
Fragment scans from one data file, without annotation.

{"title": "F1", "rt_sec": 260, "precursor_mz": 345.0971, "peaks": [[103.054, 0.67], [105.070, 0.37], [115.055, 0.72], [116.062, 0.67], [121.028, 0.49], [121.064, 0.86], [128.062, 0.37], [129.070, 0.45], [131.086, 0.56], [135.081, 0.38], [139.039, 0.37], [141.070, 0.78], [145.065, 0.93], [149.060, 0.38], [157.065, 0.41], [159.081, 0.66], [165.071, 0.45], [167.033, 0.50], [169.064, 0.56], [173.060, 0.43], [177.054, 0.50], [185.060, 0.47], [187.040, 0.42], [187.076, 0.73], [191.070, 1.00], [191.080, 0.42], [197.060, 0.56], [200.046, 0.46]]}
